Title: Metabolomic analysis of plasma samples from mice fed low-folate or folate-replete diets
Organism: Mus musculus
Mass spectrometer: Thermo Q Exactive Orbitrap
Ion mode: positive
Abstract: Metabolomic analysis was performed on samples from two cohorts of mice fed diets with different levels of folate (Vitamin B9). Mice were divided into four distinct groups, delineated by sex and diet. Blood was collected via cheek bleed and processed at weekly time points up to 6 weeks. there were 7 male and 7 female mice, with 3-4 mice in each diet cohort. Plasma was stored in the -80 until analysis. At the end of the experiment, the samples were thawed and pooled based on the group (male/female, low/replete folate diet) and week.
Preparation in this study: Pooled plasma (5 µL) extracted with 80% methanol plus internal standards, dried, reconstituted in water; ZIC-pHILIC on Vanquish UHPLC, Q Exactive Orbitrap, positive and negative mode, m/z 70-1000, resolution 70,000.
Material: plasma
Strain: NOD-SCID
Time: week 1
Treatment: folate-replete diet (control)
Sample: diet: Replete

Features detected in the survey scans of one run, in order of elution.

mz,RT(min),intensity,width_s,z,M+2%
246.181,13.45,2.1e5,17,-,-
130.080,13.45,1.8e5,20,-,-
358.200,13.47,5.5e5,16,-,-
210.109,13.47,3.7e5,34,-,-
251.135,13.47,1.7e5,37,-,-
413.164,13.47,1.4e5,22,-,-
203.223,13.47,8.4e4,33,-,-
147.108,13.49,3.9e5,22,-,-
130.082,13.49,2.9e5,19,-,-
435.146,13.49,1.1e5,10,-,-
147.119,13.51,4.6e5,19,-,-
337.169,13.51,3.7e5,25,-,-
359.164,13.51,3.1e5,24,-,-
147.065,13.51,2.5e5,16,-,-
293.218,13.51,2.0e5,10,-,-
207.051,13.51,1.5e5,27,-,-
185.069,13.51,1.5e5,11,-,-
331.165,13.51,1.4e5,23,-,-
505.257,13.51,1.4e5,19,-,-
461.293,13.51,1.3e5,16,-,-
315.187,13.53,8.1e5,22,1,15
483.275,13.53,1.4e5,19,-,-
102.091,13.53,1.2e5,20,-,-
527.252,13.53,1.0e5,12,-,-
477.270,13.53,9.3e4,16,-,-
101.107,13.55,2.4e5,19,-,-
112.076,13.55,2.0e5,14,-,-
977.054,13.55,1.4e5,12,-,-
130.081,13.57,4.1e5,19,-,-
191.102,13.57,2.5e5,16,-,-
130.125,13.57,2.2e5,19,-,-
154.123,13.57,2.1e5,20,-,-
136.100,13.57,1.6e5,22,-,-
177.109,13.57,1.4e5,25,-,-
130.078,13.57,1.0e5,14,-,-
199.091,13.57,8.4e4,25,-,-
147.118,13.59,3.7e5,13,-,-
130.090,13.59,3.5e5,17,-,-
338.171,13.59,8.7e4,24,-,-
131.083,13.63,1.8e5,19,-,-
137.116,13.63,1.2e5,21,-,-
90.094,13.67,2.1e5,20,-,-
147.123,13.67,1.2e5,23,-,-
130.105,13.71,1.1e5,8,-,-
130.048,13.73,1.1e5,12,-,-
209.075,13.81,2.3e5,21,-,-
853.556,13.89,4.0e5,13,-,-
910.059,13.89,1.4e5,8,-,-
249.067,13.89,9.3e4,16,-,-
975.634,13.91,1.4e5,12,-,-
808.110,13.93,1.2e5,8,-,-
231.069,13.93,1.0e5,22,-,-
910.395,13.95,3.3e5,13,-,-
975.279,13.95,2.6e5,14,-,-
975.064,13.95,2.2e5,16,-,-
853.244,13.95,1.9e5,11,2,-
915.658,13.95,1.4e5,12,-,-
981.061,13.95,9.9e4,10,-,-
212.106,13.95,9.6e4,31,-,-
803.172,13.97,2.9e5,8,-,-
910.127,13.97,2.8e5,11,3,-
910.195,13.97,2.7e5,11,3,-
910.595,13.97,2.4e5,14,-,-
175.111,13.99,5.9e5,7,-,-
910.328,13.99,4.8e5,18,-,-
853.430,13.99,3.2e5,7,-,-
853.305,13.99,2.4e5,8,-,-
803.525,13.99,2.3e5,10,-,-
853.679,13.99,2.1e5,20,-,-
915.588,13.99,2.1e5,7,3,-
975.136,14.01,3.7e5,12,-,-
853.370,14.01,2.6e5,14,-,-
915.724,14.01,1.6e5,11,-,-
915.525,14.01,1.5e5,10,-,-
175.104,14.01,1.4e5,24,-,-
803.348,14.03,2.7e5,16,-,-
858.429,14.03,1.7e5,12,-,-
313.175,14.03,1.3e5,238,-,-
803.408,14.05,3.0e5,16,-,-
175.107,14.05,2.8e5,20,-,-
175.131,14.05,2.0e5,14,-,-
175.091,14.05,1.4e5,18,-,-
910.662,14.05,1.3e5,14,-,-
253.096,14.05,1.3e5,19,-,-
983.851,14.05,1.1e5,13,-,-
114.102,14.05,9.3e4,17,-,-
349.230,14.07,4.5e5,13,-,-
803.467,14.07,2.4e5,8,-,-
371.199,14.07,1.9e5,16,-,-
803.113,14.07,1.7e5,17,-,-
408.188,14.07,1.2e5,16,-,-
343.193,14.07,9.2e4,12,-,-
386.206,14.09,1.0e6,16,1,-
910.261,14.09,5.7e5,13,-,-
907.660,14.09,1.3e5,11,-,-
74.023,14.09,9.5e4,17,-,-
259.075,14.09,8.7e4,19,-,-
219.083,14.11,8.7e5,22,-,-
116.071,14.11,7.3e5,20,-,-
975.350,14.11,3.4e5,18,-,-
803.231,14.11,2.9e5,18,-,-
157.108,14.11,2.7e5,19,-,-
219.109,14.11,2.3e5,16,-,-
974.992,14.11,2.3e5,10,-,-
381.220,14.11,1.9e5,13,-,-
167.104,14.11,1.9e5,19,-,-
758.884,14.11,1.8e5,17,-,-
235.056,14.11,1.7e5,20,-,-
909.995,14.11,1.3e5,14,-,-
168.069,14.11,1.2e5,11,-,-
910.730,14.11,1.1e5,26,-,-
185.118,14.11,1.1e5,17,-,-
131.129,14.11,9.8e4,14,-,-
371.212,14.13,8.9e5,14,1,-
184.124,14.13,7.1e5,20,-,-
70.065,14.13,5.3e5,16,-,-
179.090,14.13,3.1e5,20,-,-
393.194,14.13,2.4e5,14,-,-
213.075,14.13,2.4e5,17,-,-
184.130,14.13,2.1e5,20,-,-
803.643,14.13,2.0e5,8,-,-
918.194,14.13,1.9e5,13,-,-
138.105,14.13,1.8e5,22,-,-
180.074,14.13,1.3e5,22,-,-
131.101,14.13,1.2e5,14,-,-
127.098,14.13,9.6e4,14,-,-
861.117,14.13,9.3e4,10,-,-
175.127,14.15,9.1e5,20,-,-
175.179,14.15,4.7e5,16,-,-
238.115,14.15,4.2e5,22,-,-
975.207,14.15,3.8e5,11,-,-
175.060,14.15,3.3e5,7,-,-
853.493,14.15,3.2e5,16,-,-
975.422,14.15,2.6e5,23,1,-
758.772,14.15,1.8e5,7,-,-
175.144,14.15,1.7e5,14,-,-
159.096,14.15,1.5e5,19,-,-
393.181,14.15,1.2e5,14,-,-
359.238,14.15,1.2e5,8,-,-
396.214,14.15,1.2e5,16,-,-
415.176,14.15,1.1e5,14,-,-
175.125,14.17,7.5e5,14,-,-
858.365,14.17,1.3e5,14,-,-
175.094,14.17,1.2e5,22,-,-
915.791,14.17,1.2e5,11,-,-
229.091,14.17,9.5e4,19,-,-
207.109,14.19,2.4e5,22,-,-
237.081,14.19,1.6e5,26,-,-
803.290,14.21,1.7e5,6,-,-
853.243,14.21,1.2e5,12,-,-
803.525,14.21,1.0e5,8,-,-
809.585,14.23,9.5e4,18,-,-
975.493,14.27,9.2e4,17,-,-
845.049,14.29,8.4e4,22,-,-
910.192,14.33,1.1e5,13,-,-
175.181,14.37,1.1e5,16,-,-
659.520,14.47,1.3e5,6,-,-
212.084,14.74,1.1e5,70,-,-
910.328,14.78,1.1e5,12,-,-
853.492,14.86,9.1e4,22,-,-
673.229,14.94,3.7e5,113,1,-
164.067,15.00,2.3e5,211,-,-
290.087,15.04,1.3e5,106,-,-
144.066,15.10,8.7e4,214,-,-
138.055,15.17,2.0e5,145,-,-
391.960,15.37,1.0e5,149,-,-
141.051,15.55,1.7e5,214,-,-
396.915,15.63,1.3e5,157,-,-
257.933,15.78,6.3e5,20,-,-
284.870,15.78,1.8e5,21,-,-
262.888,15.82,3.9e5,20,-,-
337.898,15.90,1.9e5,17,-,-
212.179,15.92,9.1e4,15,-,-
275.091,15.94,9.2e4,174,-,-
755.632,16.00,1.4e5,6,-,-
212.012,16.02,9.7e4,27,-,-
212.179,16.14,9.2e4,9,-,-
125.038,16.16,8.9e4,207,-,-
122.006,16.22,1.0e5,199,-,-
165.088,16.26,1.5e5,136,-,-
205.086,16.28,1.0e5,135,-,-
149.060,16.28,8.4e4,169,-,-
226.180,16.32,9.0e4,121,-,-
97.991,16.38,1.1e5,228,-,-
212.081,16.38,1.1e5,39,-,-
86.060,16.38,1.0e5,170,-,-
212.179,16.38,1.0e5,7,-,-
104.071,16.45,3.5e5,139,-,-
274.057,16.49,8.6e4,180,-,-
109.101,16.55,1.4e5,156,-,-
212.013,16.57,1.2e5,130,-,-
261.121,16.63,1.3e5,110,-,-
304.899,16.63,1.1e5,101,-,-
212.081,16.65,1.2e5,22,-,-
212.103,16.71,2.5e5,105,-,-
274.931,16.71,1.1e5,103,-,-
351.937,16.71,1.0e5,111,-,-
365.206,16.73,1.6e5,247,-,-
215.094,16.73,1.4e5,129,-,-
257.149,16.73,1.1e5,138,-,-
